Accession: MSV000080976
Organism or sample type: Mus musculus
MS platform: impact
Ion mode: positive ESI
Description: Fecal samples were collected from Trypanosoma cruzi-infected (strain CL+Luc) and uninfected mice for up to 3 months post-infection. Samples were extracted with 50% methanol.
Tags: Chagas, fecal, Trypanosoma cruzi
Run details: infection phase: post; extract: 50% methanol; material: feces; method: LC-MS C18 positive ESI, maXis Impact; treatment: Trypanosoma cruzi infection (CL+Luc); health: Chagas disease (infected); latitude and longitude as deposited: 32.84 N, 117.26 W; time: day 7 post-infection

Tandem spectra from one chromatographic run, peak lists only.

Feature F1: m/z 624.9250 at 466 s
strong (>30%): 117.095 175.136 622.031
medium (5-30%): 87.048 99.084 103.043 108.090 115.079 131.076 147.069 157.109 157.128 172.092 176.140 186.129 233.178 291.220 303.141 313.198 361.182 371.246 389.252 419.228 447.295 477.267 535.312 593.354 594.353 598.405 598.905 599.405 621.412 623.033

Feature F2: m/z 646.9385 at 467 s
strong (>30%): 117.095 175.136 233.178 471.383 643.431 643.939
medium (5-30%): 99.084 103.042 108.090 131.076 133.090 157.111 163.098 165.093 176.140 191.095 291.222 313.204 347.175 371.244 389.254 405.214 463.264 521.288 579.336 613.399 620.411 620.915 637.376 644.433 645.394

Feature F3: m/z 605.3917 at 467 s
strong (>30%): 605.389
medium (5-30%): 165.095
weak (<5%): 87.049 99.085 103.044 115.080 117.096 131.073 157.106 157.126 161.084 166.098 175.135 186.128 233.176 255.158 317.158 331.214 371.240 375.198 389.251 431.396 433.241 447.295 491.282 549.328 569.378 576.387 576.890 577.386 602.055 602.372 602.712 603.399

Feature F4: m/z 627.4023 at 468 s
strong (>30%): 627.403
weak (<5%): 87.049 103.043 115.080 117.094 131.076 147.068 157.105 175.136 186.129 197.121 205.107 233.179 255.157 303.136 304.149 313.202 361.186 371.243 389.252 419.228 420.235 447.295 477.266 535.304 536.308 591.388 593.352 598.394 598.904 599.390 621.415

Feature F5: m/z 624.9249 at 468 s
strong (>30%): 117.095 175.136 477.270 621.410 622.027
medium (5-30%): 99.085 103.044 115.079 131.076 147.066 157.125 176.142 186.131 205.107 233.179 313.200 331.209 361.182 389.257 419.220 505.333 535.306 540.007 591.893 593.353 594.353 598.396 598.897 621.914 622.421 623.031 623.367

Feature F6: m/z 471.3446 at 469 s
strong (>30%): 471.346
medium (5-30%): 151.078 321.277
weak (<5%): 165.095 469.302

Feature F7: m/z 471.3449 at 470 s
strong (>30%): 471.346
medium (5-30%): 151.080 321.283
weak (<5%): 165.094

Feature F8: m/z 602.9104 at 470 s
strong (>30%): 99.085 117.095 165.094 175.134 233.185 317.159 375.203 433.245 491.280 576.396 599.402 599.896
medium (5-30%): 87.048 101.101 103.044 115.077 313.210 429.281 486.268 492.294 505.336 542.699 549.328 577.397 601.374

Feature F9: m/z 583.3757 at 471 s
strong (>30%): 583.375
weak (<5%): 81.076 117.060 117.095 175.137 186.119 233.178 255.158 331.176 389.213 389.254 447.265 487.329 505.294 528.019 547.356 554.370 554.873 555.374 563.344

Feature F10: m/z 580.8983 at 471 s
strong (>30%): 115.081 117.059 117.096 175.136 313.199 331.176 371.242 389.215 389.250 447.260 505.305 506.306 554.368 554.880 555.373 577.882
medium (5-30%): 118.099 400.849 545.371 577.363 577.416

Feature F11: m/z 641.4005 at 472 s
strong (>30%): 641.397
medium (5-30%): 131.073 175.136 605.394 605.894 606.393 638.388 639.391
weak (<5%): 117.093 189.113 465.371 606.901 638.884

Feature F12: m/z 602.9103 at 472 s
strong (>30%): 115.078 117.094 131.074 165.095 175.132 313.207 433.248 485.261 491.281 542.697 543.022 576.385 599.404 599.912 601.357

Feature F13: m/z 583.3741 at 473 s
strong (>30%): 583.375
weak (<5%): 117.058 117.095 131.073 157.103 157.127 175.136 186.128 233.176 313.201 331.174 332.183 389.212 389.245 429.281 447.264 448.301 505.304 528.004 554.369 554.882 555.372 563.340

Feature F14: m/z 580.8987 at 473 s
strong (>30%): 117.058 117.097 175.137 331.176 389.218 447.257 505.296 554.374 554.874 563.335 577.380
medium (5-30%): 131.077 175.102 233.171 487.320 555.374 577.889 579.363

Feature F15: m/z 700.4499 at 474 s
strong (>30%): 700.450
medium (5-30%): 117.095
weak (<5%): 81.038 99.085 103.041 108.091 131.076 157.108 157.127 175.135 177.120 186.128 233.179 291.218 297.153 313.198 331.217 389.255 391.197 429.286 447.289 449.237 487.328 505.338 507.276 565.316 566.329 623.365 664.426 671.448 671.947 681.411 682.413

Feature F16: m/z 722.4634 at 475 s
strong (>30%): 722.463
medium (5-30%): 117.095
weak (<5%): 87.048 99.085 103.043 115.079 131.074 133.091 157.107 159.139 175.136 186.127 215.148 233.178 234.185 279.148 308.295 313.199 319.135 320.141 331.208 371.245 377.178 389.253 435.218 447.298 493.259 551.299 609.348 667.393 668.389 693.463 693.956

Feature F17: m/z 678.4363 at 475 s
strong (>30%): 678.436
medium (5-30%): 117.095
weak (<5%): 81.038 87.049 99.088 103.080 108.090 131.074 157.128 175.137 176.139 186.126 233.175 291.223 313.198 347.169 389.255 429.280 463.253 487.329 521.290 637.373 642.427 649.432 649.936

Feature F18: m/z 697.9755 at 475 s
strong (>30%): 99.084 103.044 115.080 117.094 157.125 175.136 186.126 233.178 313.201 391.196 507.280 681.404 694.463 694.964
medium (5-30%): 108.091 131.072 133.088 176.138 235.118 255.159 306.284 331.210 333.156 371.233 429.285 447.302 449.230 623.370 664.417 671.448 671.943 693.976 695.464

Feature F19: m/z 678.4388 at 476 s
strong (>30%): 678.436
medium (5-30%): 117.095 175.136
weak (<5%): 81.037 87.050 99.085 103.043 108.091 115.080 131.073 157.109 157.125 163.103 176.141 186.125 233.177 255.160 289.126 313.198 331.208 347.169 389.255 405.213 406.211 447.295 463.250 521.296 545.370 579.334 637.379 638.369 642.919 649.439 649.945 650.450 676.434

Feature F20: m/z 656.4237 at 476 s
strong (>30%): 656.424
medium (5-30%): 117.095
weak (<5%): 81.035 87.050 99.084 103.044 108.091 115.078 131.075 147.069 157.124 175.135 186.131 233.175 313.199 331.215 371.243 389.254 419.229 429.285 447.290 477.266 505.329 535.303 536.318 593.355 596.055 603.402 620.412 627.411 627.917 651.389 652.396 653.397

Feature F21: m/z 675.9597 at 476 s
strong (>30%): 103.042 117.095 157.107 157.127 175.136 233.177 672.446
medium (5-30%): 87.049 99.084 108.090 133.091 163.100 176.138 186.127 191.092 255.157 291.216 313.201 331.214 347.172 371.246 389.255 405.210 429.284 447.294 463.258 521.294 579.332 637.383 642.426 649.439 649.943 672.951

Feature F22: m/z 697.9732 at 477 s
strong (>30%): 117.095 157.107 175.137 233.177 694.464 694.963
medium (5-30%): 87.049 99.084 103.043 108.089 131.070 166.131 176.143 186.130 255.156 313.200 331.215 333.155 371.247 389.254 391.195 392.200 429.290 447.292 449.240 507.281 565.322 623.365 671.450 671.949 681.401 682.399 693.959 695.457

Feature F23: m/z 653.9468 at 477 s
strong (>30%): 99.085 117.095 157.108 175.136 186.129 233.177 627.429 650.428 651.409
medium (5-30%): 81.040 87.050 103.043 108.090 115.080 131.075 157.127 172.094 205.113 255.157 303.142 313.203 361.182 371.241 389.254 419.224 447.293 477.266 487.333 535.315 593.352 620.918 627.921 652.388

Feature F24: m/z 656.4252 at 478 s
strong (>30%): 656.423
medium (5-30%): 117.095
weak (<5%): 87.050 99.083 103.044 108.091 131.073 157.108 175.137 176.139 186.128 205.111 233.177 303.146 313.200 331.210 361.181 371.236 389.251 419.227 447.291 477.263 478.270 487.329 505.337 535.312 593.347 620.410 621.416 627.419 627.921 651.394 652.392

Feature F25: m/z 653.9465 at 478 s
strong (>30%): 117.095 175.138 233.179 650.431 651.394
medium (5-30%): 87.049 99.085 103.043 108.091 115.076 118.099 147.071 157.110 157.123 172.096 186.132 205.110 255.157 263.152 303.145 313.202 361.186 371.244 389.251 419.226 447.298 477.268 478.268 505.336 535.310 593.348 620.406 627.417 627.925 650.944 652.401

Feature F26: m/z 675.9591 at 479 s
strong (>30%): 117.094 175.135 233.178 672.451 672.957
medium (5-30%): 81.036 81.076 99.086 103.042 108.089 115.079 131.075 157.107 163.099 186.130 194.109 206.141 255.159 291.221 313.200 331.211 347.168 389.256 390.261 405.209 463.247 464.257 521.290 522.300 579.340 637.371 642.422 649.438 649.934 671.944 673.452

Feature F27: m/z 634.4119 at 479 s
strong (>30%): 634.410
medium (5-30%): 117.095
weak (<5%): 87.048 103.044 108.089 115.081 118.098 131.073 157.105 161.083 175.135 186.127 233.177 234.180 255.156 291.220 313.200 317.151 331.209 371.245 375.198 376.203 389.255 433.241 447.296 487.319 491.285 549.331 550.326 605.406 605.907 606.398 607.369 631.465

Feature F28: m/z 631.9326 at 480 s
strong (>30%): 103.043 108.091 117.095 157.127 175.137 233.177 375.197 433.241 491.283 549.320 605.404 607.361 628.426
medium (5-30%): 87.049 89.066 99.085 115.079 137.111 161.083 186.130 219.126 291.224 313.198 317.160 353.235 389.215 389.256 390.239 447.299 492.279 563.378 605.904 628.926 630.348

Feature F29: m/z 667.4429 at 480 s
strong (>30%): 99.085 103.044 117.096 131.075 175.138 233.178 313.194 389.256 405.211 463.255 623.391 634.408 634.917 663.909 664.416 664.907 665.410
medium (5-30%): 163.097 165.089 347.173 375.201 521.288 565.354 580.344 635.413 637.376

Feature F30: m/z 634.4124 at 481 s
strong (>30%): 634.411
weak (<5%): 99.085 103.045 108.087 117.095 131.074 157.108 157.129 161.084 175.137 186.126 233.178 234.181 237.142 255.159 313.202 317.159 331.209 371.244 375.203 376.200 389.255 433.241 487.324 491.283 492.288 549.326 576.701 598.394 605.415 605.914 606.926 607.362 608.369 613.445 631.409

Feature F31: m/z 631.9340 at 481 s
strong (>30%): 103.044 117.095 157.107 175.136 186.129 233.179 375.198 433.236 491.283 549.326 605.405 607.364 628.421
medium (5-30%): 87.049 103.081 115.076 179.103 313.206 371.236 389.254 415.249 434.248 487.323 550.324 598.400 605.908 628.918 629.448 630.383 630.427

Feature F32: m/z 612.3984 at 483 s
strong (>30%): 612.398
weak (<5%): 87.049 99.086 117.057 117.095 157.127 175.136 186.124 255.157 279.232 331.177 389.222 389.252 447.264 505.299 552.363 563.330 576.381 583.396 583.891 584.413

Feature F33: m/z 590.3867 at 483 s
strong (>30%): 554.377 590.387
medium (5-30%): 117.095 131.074 157.127 175.137 411.365 487.321 554.877 555.364 569.312
weak (<5%): 371.240 587.369

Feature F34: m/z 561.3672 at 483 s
strong (>30%): 525.354 559.382 561.364
medium (5-30%): 117.096 133.091 371.246 389.252 390.253 447.301 503.312 505.337 525.854 526.360 559.307
weak (<5%): 115.080 175.136 311.179 331.214 481.260 501.296

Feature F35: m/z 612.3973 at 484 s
strong (>30%): 612.397
medium (5-30%): 117.094
weak (<5%): 81.037 87.047 99.085 115.080 117.059 131.074 157.106 157.128 175.103 175.137 233.177 273.173 279.234 313.197 331.177 371.245 389.217 390.223 429.281 447.257 448.252 505.293 552.370 563.342 564.340 583.395 583.893 584.394 609.369

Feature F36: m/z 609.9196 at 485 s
strong (>30%): 117.062 117.095 131.074 175.138 313.201 371.243 389.214 389.253 447.260 505.298 563.371 583.403 583.886 606.405
medium (5-30%): 99.084 115.078 157.125 186.127 279.226 326.216 506.307 563.341 584.314 606.734 606.914 607.046 607.356 607.717 608.360

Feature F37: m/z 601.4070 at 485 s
strong (>30%): 337.207
medium (5-30%): 117.057 117.094 157.126 175.136 319.197 320.203 325.213 338.211 355.218 389.217 505.298 563.340 598.388 599.434
weak (<5%): 99.087 108.091 175.100 447.255 564.347

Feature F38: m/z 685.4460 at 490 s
strong (>30%): 685.445
medium (5-30%): 117.095 175.137
weak (<5%): 81.036 87.050 103.042 108.091 115.079 147.070 157.108 157.128 186.129 205.108 215.147 233.177 303.143 313.197 331.209 361.183 371.246 389.253 390.253 419.231 420.227 429.280 447.301 477.265 505.337 535.310 536.312 593.358 651.398 652.399 656.444 656.937 683.491

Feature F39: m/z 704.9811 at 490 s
strong (>30%): 99.085 117.096 157.127 175.136 233.178 678.456 701.477 701.968
medium (5-30%): 87.050 103.044 115.080 131.075 133.088 157.107 163.097 186.128 191.098 215.152 242.292 255.160 291.220 313.201 331.208 347.170 389.251 405.212 447.293 463.251 521.292 522.299 563.380 579.338 637.374 695.417 696.428 702.479

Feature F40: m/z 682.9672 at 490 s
strong (>30%): 117.095 175.137 186.127 233.180 389.252 419.227 477.268 651.394 679.462
medium (5-30%): 87.049 99.085 103.045 108.091 115.080 131.076 157.108 157.129 205.109 255.162 263.151 313.199 331.208 361.181 362.188 447.292 505.328 535.310 593.350 656.433 656.948 679.956 680.461 681.422 681.463
